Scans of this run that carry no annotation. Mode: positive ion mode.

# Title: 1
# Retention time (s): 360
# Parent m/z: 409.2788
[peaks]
129.0523 [12]
138.9900 [10]
139.9839 [11]
154.9717 [12]
155.9882 [12]
157.0044 [14]
157.0825 [12]
167.0320 [10]
168.9881 [12]
172.9992 [11]
173.9864 [10]
189.1251 [11]
191.0041 [13]
239.1479 [14]
242.1564 [17]
263.2353 [11]
271.1545 [12]
305.2434 [15]
307.2616 [12]
347.1513 [10]
364.2451 [16]
367.2299 [10]
381.1703 [15]
386.8578 [10]
388.2571 [14]
388.8824 [10]
407.3016 [10]
409.2770 [100]
END

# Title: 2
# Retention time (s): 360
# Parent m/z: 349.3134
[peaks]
87.0607 [12]
121.0984 [11]
131.0781 [11]
147.0825 [9]
152.0866 [13]
163.0687 [10]
163.1089 [10]
181.0448 [12]
183.0891 [13]
203.1178 [14]
205.0650 [10]
235.0932 [11]
237.1360 [9]
256.8835 [10]
282.9014 [12]
286.9444 [11]
291.1272 [11]
293.2540 [9]
302.9813 [13]
303.1859 [12]
314.3009 [15]
327.3764 [9]
328.2384 [12]
330.2888 [10]
331.3056 [100]
332.2988 [24]
347.1483 [9]
349.3138 [21]
END

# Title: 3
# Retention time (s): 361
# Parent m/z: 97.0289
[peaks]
97.0084 [100]
97.0275 [17]
97.0777 [23]
97.5130 [23]
END

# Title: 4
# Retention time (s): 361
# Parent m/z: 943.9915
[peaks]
173.0773 [17]
235.1689 [21]
237.0816 [18]
339.0164 [24]
345.1605 [18]
369.0481 [22]
369.2562 [22]
405.2671 [32]
429.2702 [17]
470.8192 [23]
480.0188 [16]
488.3292 [15]
505.0426 [26]
577.7359 [17]
593.8530 [23]
610.2896 [22]
621.6796 [24]
629.6631 [32]
645.1227 [15]
645.7712 [21]
647.2678 [16]
671.0168 [21]
695.4109 [20]
888.6642 [19]
901.9960 [18]
940.9072 [18]
941.0123 [22]
943.9934 [100]
END

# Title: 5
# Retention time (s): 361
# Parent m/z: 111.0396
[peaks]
74.9783 [100]
END

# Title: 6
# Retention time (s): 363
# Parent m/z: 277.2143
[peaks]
105.0674 [5]
152.9852 [5]
205.1443 [1]
206.1227 [6]
214.9230 [5]
215.0938 [4]
224.2606 [1]
236.9668 [7]
239.0247 [4]
241.2158 [7]
249.1117 [5]
251.0758 [4]
254.9732 [1]
255.0350 [4]
260.1097 [4]
266.9527 [11]
269.9156 [6]
275.2003 [5]
275.2761 [6]
277.2112 [100]
END

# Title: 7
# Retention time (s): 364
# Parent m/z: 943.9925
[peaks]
213.1786 [7]
305.2474 [10]
329.2854 [10]
336.0315 [9]
364.0294 [8]
369.8383 [12]
421.8439 [9]
450.0335 [8]
458.2408 [11]
474.7435 [8]
500.8875 [8]
564.7462 [9]
565.6268 [8]
570.8920 [7]
573.8534 [9]
610.3389 [8]
614.9686 [12]
615.4847 [7]
628.3397 [9]
653.3837 [10]
664.7262 [9]
695.4521 [11]
738.9053 [8]
798.1202 [10]
862.5208 [11]
868.1152 [9]
892.8307 [9]
943.9899 [100]
END

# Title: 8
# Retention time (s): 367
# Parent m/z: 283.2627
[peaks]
92.0597 [45]
95.0851 [65]
109.1009 [100]
111.0826 [56]
125.1355 [63]
127.1162 [56]
139.1095 [53]
140.0033 [39]
220.9039 [31]
221.1832 [35]
223.2102 [37]
230.9279 [45]
233.1630 [50]
241.1249 [49]
242.2912 [52]
247.2387 [52]
248.2490 [38]
249.2517 [45]
254.9311 [43]
260.9373 [29]
261.7316 [40]
263.0970 [46]
265.0652 [36]
266.2556 [42]
271.1230 [38]
271.9686 [37]
281.2890 [54]
281.3134 [98]
END

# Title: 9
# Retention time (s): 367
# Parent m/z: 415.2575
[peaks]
141.9941 [31]
158.0930 [50]
180.9867 [35]
189.0136 [32]
240.8932 [45]
242.9010 [39]
256.8436 [52]
273.8448 [42]
294.9292 [34]
301.1761 [29]
307.2096 [51]
307.2753 [44]
316.8475 [44]
332.8601 [29]
350.8504 [28]
351.2391 [30]
353.2831 [30]
386.8962 [35]
387.2644 [76]
388.2610 [38]
389.2448 [33]
397.2073 [63]
397.2470 [39]
404.2727 [33]
405.2689 [66]
407.2646 [32]
413.2991 [59]
415.2518 [100]
END

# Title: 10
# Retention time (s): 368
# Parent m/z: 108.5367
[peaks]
87.0006 [31]
89.5075 [45]
96.5325 [57]
98.5123 [42]
99.5297 [100]
END

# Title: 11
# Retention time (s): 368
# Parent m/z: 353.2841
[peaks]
75.0275 [7]
80.0229 [7]
117.0702 [9]
122.0306 [6]
137.0565 [7]
147.0857 [8]
163.0340 [7]
245.1057 [6]
250.0412 [6]
257.2309 [6]
272.8860 [6]
290.8943 [7]
313.2905 [15]
314.9088 [6]
316.1885 [6]
331.3028 [100]
331.3519 [6]
332.3011 [12]
333.2000 [7]
333.3036 [10]
333.7532 [8]
334.2620 [6]
335.1876 [6]
340.2482 [6]
343.7063 [7]
345.0466 [8]
349.3093 [34]
353.2808 [89]
END

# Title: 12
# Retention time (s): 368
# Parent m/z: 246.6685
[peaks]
97.1012 [10]
100.0101 [8]
103.0091 [10]
124.0879 [18]
129.0666 [7]
152.0906 [11]
152.9875 [11]
167.0048 [6]
182.0988 [8]
185.1391 [15]
186.1315 [14]
189.1167 [5]
193.1154 [7]
194.1294 [23]
194.2227 [9]
203.1395 [34]
212.1450 [57]
212.2527 [7]
213.1126 [8]
213.1386 [7]
213.1671 [11]
217.8411 [9]
221.1512 [100]
223.1634 [7]
239.2694 [7]
245.0988 [14]
245.1381 [10]
END

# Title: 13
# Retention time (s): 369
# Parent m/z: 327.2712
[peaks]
77.0110 [7]
97.1003 [8]
98.1023 [6]
111.0229 [2]
129.0800 [6]
181.0361 [8]
199.0654 [5]
219.1794 [6]
221.9382 [11]
231.1665 [8]
239.1086 [9]
243.0617 [5]
254.8669 [5]
261.1168 [6]
287.0950 [7]
288.1755 [2]
292.3349 [4]
301.1261 [7]
301.2019 [10]
304.9181 [8]
309.2390 [11]
311.1879 [8]
311.2736 [9]
312.2870 [6]
318.0192 [9]
322.8980 [8]
325.2621 [11]
327.2710 [100]
END

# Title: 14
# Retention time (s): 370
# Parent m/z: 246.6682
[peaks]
91.0529 [11]
94.0839 [12]
111.1049 [9]
124.0831 [10]
134.9780 [7]
149.0826 [12]
150.0874 [13]
170.9988 [10]
171.1170 [12]
176.1268 [15]
185.0168 [7]
185.1292 [35]
194.1342 [100]
194.1742 [9]
203.1376 [41]
204.1411 [10]
212.1443 [95]
212.2471 [19]
215.1462 [13]
221.1503 [83]
222.1452 [21]
224.1509 [24]
225.1138 [9]
229.0894 [7]
231.0841 [9]
233.1500 [17]
245.0645 [7]
245.0941 [29]
END

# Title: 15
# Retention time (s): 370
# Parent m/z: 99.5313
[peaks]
79.0180 [69]
88.0232 [100]
91.0248 [17]
97.0296 [56]
END

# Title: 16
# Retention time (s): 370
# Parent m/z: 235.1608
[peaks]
97.0340 [16]
116.9701 [13]
125.0806 [12]
139.0305 [15]
149.0514 [21]
167.0547 [22]
175.9330 [12]
176.1218 [25]
178.1187 [18]
184.0826 [16]
193.1285 [13]
194.1330 [30]
200.0958 [20]
200.1208 [19]
203.1374 [47]
204.1391 [13]
207.0603 [20]
210.1126 [16]
212.1418 [78]
212.2625 [18]
212.7545 [19]
213.1553 [16]
219.1237 [14]
221.1505 [100]
222.1478 [11]
225.1232 [12]
226.1193 [17]
229.9563 [11]
END

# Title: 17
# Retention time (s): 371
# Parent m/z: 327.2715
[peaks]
77.0063 [6]
95.0179 [10]
102.9684 [4]
103.0730 [5]
113.0269 [15]
117.0379 [4]
127.0784 [5]
147.0847 [6]
187.0351 [6]
187.1147 [6]
222.8847 [7]
223.2033 [4]
239.2159 [7]
249.2617 [4]
251.2039 [3]
255.0637 [5]
263.0974 [5]
263.1414 [4]
267.1152 [3]
269.9116 [5]
270.1733 [5]
299.0571 [7]
303.1900 [6]
308.8974 [3]
311.2720 [5]
322.3095 [4]
325.2745 [6]
327.2728 [100]
END

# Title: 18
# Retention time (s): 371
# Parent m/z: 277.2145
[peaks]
95.0537 [6]
97.0060 [5]
122.9951 [6]
169.1193 [5]
209.9432 [5]
210.0433 [1]
216.1413 [13]
217.9935 [5]
231.0133 [5]
232.9378 [6]
251.9146 [7]
253.1497 [6]
257.1172 [4]
258.9879 [3]
275.1434 [3]
275.2005 [7]
275.2754 [2]
277.2126 [100]
END

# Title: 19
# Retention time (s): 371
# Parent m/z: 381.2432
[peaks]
133.0851 [5]
141.0179 [7]
157.0827 [6]
174.9582 [5]
176.1256 [6]
201.0277 [5]
215.1332 [5]
233.1376 [12]
238.9710 [10]
262.0618 [5]
266.1166 [5]
271.0858 [5]
285.1804 [5]
323.2270 [5]
330.2276 [5]
339.3725 [5]
349.8730 [5]
350.2750 [9]
350.7769 [9]
358.7722 [8]
359.2761 [10]
360.2810 [5]
361.2859 [8]
368.2773 [8]
368.2992 [7]
379.2221 [8]
379.2637 [8]
381.2417 [100]
END

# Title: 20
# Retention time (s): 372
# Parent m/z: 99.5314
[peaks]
81.0125 [27]
88.0244 [83]
97.0286 [100]
END

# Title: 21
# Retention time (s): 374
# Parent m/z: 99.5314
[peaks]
79.0187 [10]
88.0247 [100]
91.9541 [4]
97.0293 [23]
END

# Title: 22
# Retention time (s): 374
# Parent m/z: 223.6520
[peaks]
97.1023 [16]
105.0327 [26]
105.0648 [16]
107.0028 [18]
134.9781 [42]
164.0778 [21]
185.1270 [30]
193.0984 [19]
194.1423 [17]
195.2440 [20]
197.1256 [32]
198.1385 [18]
199.9180 [17]
200.0912 [31]
200.1165 [20]
203.1432 [100]
203.2611 [22]
206.9716 [17]
208.1038 [13]
211.0812 [10]
212.1407 [37]
213.1055 [33]
214.1448 [15]
221.1472 [76]
222.0974 [15]
END

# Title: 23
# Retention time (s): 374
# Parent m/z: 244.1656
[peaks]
95.0841 [24]
99.0798 [22]
176.1230 [33]
180.1235 [29]
184.1777 [25]
185.1298 [13]
189.1348 [21]
194.1332 [17]
203.1402 [43]
203.2256 [27]
205.0538 [21]
210.1331 [22]
211.1335 [49]
212.1427 [100]
215.0197 [13]
221.1459 [34]
221.1620 [30]
221.7736 [4]
224.1495 [20]
225.0753 [30]
228.2394 [17]
233.1554 [14]
237.1065 [27]
END

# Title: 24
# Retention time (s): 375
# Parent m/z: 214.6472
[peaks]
97.1002 [100]
124.9913 [38]
131.0229 [44]
147.1119 [9]
152.9169 [9]
155.9471 [47]
164.1046 [37]
171.0215 [46]
172.1322 [61]
177.1687 [29]
184.0941 [59]
185.1205 [44]
187.1115 [43]
194.0948 [43]
203.1377 [55]
203.9767 [46]
212.1442 [91]
213.0744 [38]
213.1175 [31]
END

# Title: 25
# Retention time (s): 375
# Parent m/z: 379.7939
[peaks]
96.0471 [48]
99.0666 [39]
185.1332 [42]
192.1189 [66]
193.0860 [46]
194.1356 [43]
200.0957 [43]
201.1217 [40]
214.9274 [57]
215.1012 [42]
223.1324 [51]
271.1426 [42]
276.0724 [45]
315.2456 [77]
343.9850 [47]
347.2527 [49]
347.7350 [43]
350.4123 [41]
357.2639 [100]
358.2773 [61]
358.4438 [39]
359.2543 [39]
360.2788 [44]
361.1876 [38]
367.7966 [52]
368.2864 [95]
368.7814 [62]
377.2644 [46]
END

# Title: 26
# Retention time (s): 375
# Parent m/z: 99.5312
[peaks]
79.0191 [33]
88.0225 [46]
97.0283 [100]
END

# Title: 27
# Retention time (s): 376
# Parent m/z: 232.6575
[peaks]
170.9956 [14]
171.1214 [17]
175.9783 [5]
183.1242 [13]
185.1242 [17]
187.1152 [7]
199.0560 [14]
208.2248 [14]
211.1375 [22]
212.1449 [100]
212.2708 [2]
220.1530 [20]
221.1513 [62]
224.1469 [17]
231.0154 [12]
231.0941 [16]
231.1198 [28]
END

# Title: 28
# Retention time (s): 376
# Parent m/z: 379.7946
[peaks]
180.0682 [28]
185.1270 [32]
205.0422 [28]
206.1266 [57]
212.9018 [30]
214.9344 [34]
215.1324 [26]
221.1519 [35]
227.0891 [26]
230.0945 [28]
231.1260 [30]
233.9739 [29]
242.1532 [42]
291.1255 [31]
314.1987 [28]
342.2812 [30]
343.2807 [26]
350.7699 [77]
358.2588 [28]
358.2937 [37]
359.2793 [100]
359.7978 [40]
359.9311 [30]
367.2805 [46]
368.2766 [66]
368.7971 [66]
369.2814 [27]
373.1919 [27]
END

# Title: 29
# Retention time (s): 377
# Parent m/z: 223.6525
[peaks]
95.0832 [20]
97.0993 [21]
100.9730 [22]
111.1152 [20]
113.1251 [22]
133.0711 [26]
145.0757 [28]
176.1260 [39]
186.1311 [34]
191.2473 [27]
193.1286 [15]
194.1332 [13]
200.0935 [39]
202.0604 [19]
202.1319 [36]
203.1377 [67]
204.1211 [28]
204.1471 [32]
205.1330 [23]
207.0335 [22]
208.1127 [26]
209.9496 [25]
210.1206 [33]
212.1431 [99]
212.2290 [31]
213.1514 [24]
221.1531 [100]
222.1517 [41]
END

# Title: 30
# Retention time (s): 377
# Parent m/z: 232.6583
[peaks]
95.0945 [28]
101.9701 [24]
134.9808 [37]
150.9717 [33]
156.9990 [17]
170.1043 [27]
176.1210 [52]
178.0159 [23]
179.1029 [20]
185.1257 [36]
193.1986 [29]
194.1355 [96]
195.0515 [20]
198.1337 [31]
200.1085 [36]
202.1385 [18]
203.1080 [21]
203.1486 [33]
210.1289 [58]
211.1135 [29]
211.1323 [31]
212.1404 [58]
220.1519 [30]
221.1480 [100]
223.1472 [23]
225.0452 [19]
231.0885 [27]
231.1278 [23]
END

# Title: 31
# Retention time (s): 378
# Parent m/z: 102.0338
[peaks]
80.6110 [5]
81.8503 [8]
84.9611 [96]
88.0234 [97]
99.5317 [100]
END

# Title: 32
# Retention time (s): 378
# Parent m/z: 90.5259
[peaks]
79.0236 [12]
79.5216 [37]
85.2949 [35]
88.0217 [100]
END

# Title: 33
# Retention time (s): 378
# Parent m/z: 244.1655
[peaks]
119.0051 [4]
167.0340 [16]
168.1004 [19]
174.1030 [26]
185.1246 [15]
186.1025 [7]
188.9774 [16]
194.1090 [22]
198.1287 [27]
198.8953 [19]
203.1402 [100]
204.1428 [16]
204.9481 [12]
209.0637 [13]
212.1415 [27]
221.1494 [70]
221.9517 [4]
222.0218 [9]
223.0325 [12]
225.9467 [11]
227.0907 [11]
241.0695 [14]
END

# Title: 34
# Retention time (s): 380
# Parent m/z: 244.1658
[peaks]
100.9695 [31]
134.9846 [28]
159.1443 [31]
166.8148 [6]
174.9917 [21]
176.1184 [9]
176.2114 [6]
179.1154 [26]
182.9899 [20]
185.1238 [26]
193.1286 [37]
194.1310 [57]
194.7711 [28]
203.1375 [80]
204.1549 [41]
209.0865 [7]
212.1469 [33]
212.1994 [36]
212.2454 [7]
212.8141 [10]
221.0276 [31]
221.1488 [100]
223.1706 [8]
223.7713 [34]
224.1451 [10]
225.1792 [20]
231.9709 [8]
END

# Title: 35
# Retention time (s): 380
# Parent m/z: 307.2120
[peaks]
81.0319 [6]
121.0164 [5]
137.0047 [5]
153.0012 [16]
153.1287 [5]
171.0138 [33]
172.0220 [6]
173.0203 [9]
174.0483 [5]
185.0412 [6]
220.0749 [5]
223.1129 [7]
224.1205 [12]
239.0399 [4]
239.1138 [22]
242.1490 [6]
252.9590 [5]
266.8308 [5]
267.1935 [5]
275.2682 [6]
284.1873 [6]
291.1671 [5]
293.7031 [4]
300.0672 [4]
305.1652 [4]
305.2445 [65]
305.3009 [10]
307.2111 [100]
END

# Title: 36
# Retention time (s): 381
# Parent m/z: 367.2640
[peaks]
117.0944 [1]
129.0735 [1]
146.1221 [2]
167.1040 [2]
185.1283 [2]
203.1446 [1]
215.1283 [1]
222.1489 [1]
256.1636 [1]
257.1403 [1]
275.1545 [1]
302.2629 [1]
305.0506 [1]
311.2652 [1]
314.2576 [1]
321.1219 [2]
330.2784 [1]
336.2568 [1]
336.7597 [1]
340.2253 [1]
355.7201 [1]
356.7773 [1]
358.7711 [1]
359.2802 [2]
361.0505 [1]
363.1753 [1]
365.2541 [4]
367.2643 [100]
END

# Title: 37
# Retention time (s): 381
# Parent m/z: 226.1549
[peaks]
98.1066 [20]
110.1051 [38]
118.9831 [15]
127.1496 [28]
135.1150 [18]
137.0891 [31]
146.0290 [23]
176.1218 [33]
185.0960 [23]
194.1340 [27]
196.1269 [29]
197.2245 [14]
200.0482 [15]
203.1372 [100]
203.2204 [25]
204.1540 [12]
211.1086 [21]
212.1423 [100]
215.1427 [37]
221.0752 [23]
221.1554 [78]
222.1543 [12]
223.1405 [28]
224.1527 [30]
END

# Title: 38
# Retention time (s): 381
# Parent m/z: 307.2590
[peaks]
85.0983 [5]
86.0045 [7]
121.0124 [4]
138.0115 [5]
155.0185 [5]
159.0526 [6]
171.0121 [31]
172.0117 [6]
212.1540 [7]
223.0843 [5]
223.1146 [28]
237.0784 [7]
239.1153 [10]
240.1111 [7]
241.0972 [4]
261.0652 [6]
266.1879 [6]
277.0174 [6]
289.0950 [5]
289.1725 [5]
294.7312 [5]
299.0739 [5]
302.9499 [6]
305.1541 [13]
305.2093 [22]
305.2446 [100]
305.7050 [7]
307.2614 [89]
END

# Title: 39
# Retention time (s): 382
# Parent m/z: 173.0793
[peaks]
132.0446 [9]
141.0592 [12]
149.9600 [12]
154.9849 [15]
162.8223 [2]
170.1083 [11]
173.0826 [100]
END

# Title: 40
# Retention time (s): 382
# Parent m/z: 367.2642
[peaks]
175.1495 [2]
186.9889 [1]
191.0320 [1]
201.1311 [2]
203.1763 [2]
212.1447 [3]
215.1314 [3]
216.9977 [2]
217.0160 [1]
231.1270 [2]
241.0033 [1]
244.9969 [2]
268.9468 [2]
271.0818 [1]
275.1461 [1]
281.9275 [1]
297.0620 [1]
303.1716 [2]
309.1018 [2]
345.7224 [1]
346.8589 [1]
347.2659 [2]
350.1431 [5]
357.2746 [1]
359.7390 [1]
364.3359 [2]
365.2652 [3]
367.2633 [100]
END

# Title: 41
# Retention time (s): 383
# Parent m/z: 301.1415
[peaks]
85.1011 [8]
95.0853 [7]
133.0853 [5]
133.1000 [4]
139.1155 [5]
177.1182 [5]
179.1809 [7]
183.1725 [4]
213.0600 [7]
221.1444 [7]
245.1487 [4]
247.2413 [8]
251.2031 [5]
265.1050 [5]
265.2848 [5]
266.9493 [5]
267.1714 [5]
275.1555 [5]
277.9068 [5]
279.1788 [6]
281.2850 [4]
283.0291 [4]
283.1771 [6]
283.2601 [19]
289.0650 [5]
290.1570 [4]
299.1555 [5]
301.1403 [100]
END

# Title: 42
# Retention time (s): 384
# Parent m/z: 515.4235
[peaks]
206.1304 [16]
208.1039 [17]
215.7488 [19]
233.1434 [18]
242.1458 [16]
243.1128 [16]
292.2330 [20]
299.1255 [16]
305.2447 [19]
322.1445 [16]
341.2755 [47]
341.8622 [19]
342.2443 [22]
349.7722 [24]
359.2730 [43]
359.7835 [50]
360.2806 [23]
368.2860 [82]
368.7862 [36]
370.7461 [17]
377.2961 [17]
387.2542 [17]
447.3514 [17]
490.8745 [16]
498.4924 [20]
513.3232 [17]
513.4700 [100]
515.4221 [38]
END

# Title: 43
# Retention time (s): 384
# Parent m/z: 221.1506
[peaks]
98.1024 [23]
116.9571 [5]
159.0098 [24]
170.9589 [17]
176.0625 [20]
178.1147 [32]
186.9924 [30]
189.1239 [29]
192.1545 [12]
193.1215 [33]
201.2303 [36]
202.1339 [27]
203.0306 [22]
203.1427 [58]
205.1143 [33]
209.0334 [26]
209.9064 [4]
209.9425 [8]
212.1455 [100]
END

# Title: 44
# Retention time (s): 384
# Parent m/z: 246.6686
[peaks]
97.1012 [4]
102.9672 [6]
116.9686 [4]
148.0829 [4]
168.9847 [5]
171.1148 [5]
176.1232 [12]
185.1287 [25]
186.1311 [5]
194.1341 [22]
198.1352 [6]
203.1129 [4]
203.1380 [41]
203.2610 [5]
210.1917 [5]
211.2346 [4]
212.1437 [100]
213.1452 [12]
218.8027 [4]
221.0798 [5]
221.1481 [89]
222.1094 [6]
223.7830 [5]
224.1764 [7]
233.1613 [11]
234.1479 [5]
245.1027 [9]
245.1326 [8]
END

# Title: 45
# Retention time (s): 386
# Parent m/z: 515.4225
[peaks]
191.1053 [15]
194.1315 [15]
206.1264 [37]
223.0844 [17]
229.0908 [13]
271.9221 [15]
277.2199 [24]
322.8727 [14]
327.2746 [14]
328.7293 [14]
340.2522 [13]
341.4075 [21]
341.7739 [14]
342.2837 [17]
343.2925 [19]
350.2709 [47]
350.7812 [35]
359.2826 [41]
359.7869 [47]
360.2846 [16]
368.2860 [100]
370.8463 [17]
382.4691 [15]
387.1996 [16]
432.3394 [17]
455.1222 [18]
513.4697 [30]
515.4219 [34]
END

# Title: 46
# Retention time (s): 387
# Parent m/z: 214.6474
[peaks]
116.9687 [38]
148.0436 [28]
162.1103 [54]
164.9836 [54]
169.0944 [56]
170.9993 [69]
171.0975 [26]
190.9908 [38]
191.1781 [12]
194.1302 [68]
197.0221 [39]
200.0995 [100]
201.0409 [26]
203.1465 [53]
204.1558 [10]
212.1466 [68]
213.0966 [57]
213.1464 [82]
END

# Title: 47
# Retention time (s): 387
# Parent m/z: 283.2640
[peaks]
93.0688 [100]
95.0834 [73]
99.0771 [56]
121.1036 [16]
131.9719 [49]
135.1153 [99]
136.9754 [18]
165.1692 [56]
167.1396 [65]
169.1022 [49]
169.1663 [67]
213.0976 [46]
214.1911 [43]
219.9885 [17]
224.1317 [51]
228.9520 [38]
242.8905 [47]
247.2090 [31]
247.2344 [100]
249.2587 [59]
251.9031 [62]
261.1784 [51]
265.0723 [49]
265.2155 [38]
265.2572 [72]
267.1805 [25]
267.2727 [47]
270.1589 [58]
END

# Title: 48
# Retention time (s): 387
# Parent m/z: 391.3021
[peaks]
171.0855 [7]
185.1280 [8]
191.1694 [10]
194.1394 [6]
195.1373 [8]
203.1464 [6]
212.1404 [6]
216.1299 [8]
224.1392 [6]
234.1391 [12]
237.1494 [8]
239.1056 [7]
242.1496 [26]
257.0708 [6]
311.1950 [8]
329.1262 [7]
338.1677 [6]
350.2711 [15]
353.2842 [18]
355.3055 [8]
359.2825 [56]
359.7821 [31]
361.7490 [6]
368.2871 [100]
368.7846 [48]
369.2886 [16]
369.7923 [13]
389.2672 [8]
END

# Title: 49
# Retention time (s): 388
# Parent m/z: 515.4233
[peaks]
162.1074 [26]
212.1556 [31]
214.1223 [44]
215.1304 [26]
224.1452 [24]
228.1221 [20]
242.2554 [27]
278.8629 [26]
299.1112 [25]
305.2415 [22]
322.8926 [26]
346.2471 [21]
349.2773 [19]
350.2739 [33]
350.7783 [30]
351.2817 [19]
359.2799 [51]
359.3958 [21]
359.7779 [37]
360.7812 [29]
368.2904 [100]
368.7812 [31]
377.7986 [27]
401.2429 [20]
465.2291 [19]
483.2103 [22]
513.3479 [38]
515.4261 [42]
END

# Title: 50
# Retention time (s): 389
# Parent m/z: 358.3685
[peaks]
85.1025 [6]
116.1060 [6]
185.1252 [7]
187.1117 [6]
193.1292 [6]
205.1963 [6]
210.9790 [11]
219.1311 [6]
236.9436 [8]
242.1457 [12]
251.2418 [8]
271.9262 [6]
277.1219 [5]
291.1281 [6]
315.2002 [7]
320.8580 [6]
323.2333 [8]
330.8859 [6]
338.2279 [16]
339.7442 [7]
341.2496 [9]
347.2160 [6]
347.7390 [14]
348.2293 [8]
350.0402 [6]
356.2368 [12]
356.3124 [10]
358.3675 [100]
END

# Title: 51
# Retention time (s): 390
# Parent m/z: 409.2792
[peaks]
95.0887 [16]
154.9803 [16]
156.9981 [51]
172.9945 [45]
173.9894 [13]
174.9947 [11]
193.0118 [20]
228.9859 [17]
244.9827 [15]
253.1929 [21]
264.0015 [14]
271.2009 [11]
277.2068 [16]
279.1477 [13]
321.2483 [10]
365.8076 [14]
367.1745 [10]
368.7834 [13]
378.2610 [15]
381.1820 [21]
381.2141 [11]
383.1816 [12]
391.1618 [11]
399.1799 [20]
400.1913 [11]
407.2582 [12]
407.3062 [22]
409.2771 [100]
END

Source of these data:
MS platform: maXis
Sample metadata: run type: blank; method: C18 reverse phase, ESI positive, maXis
Dataset: Shiseido skin samples
Tags: skin, beauty products
Repository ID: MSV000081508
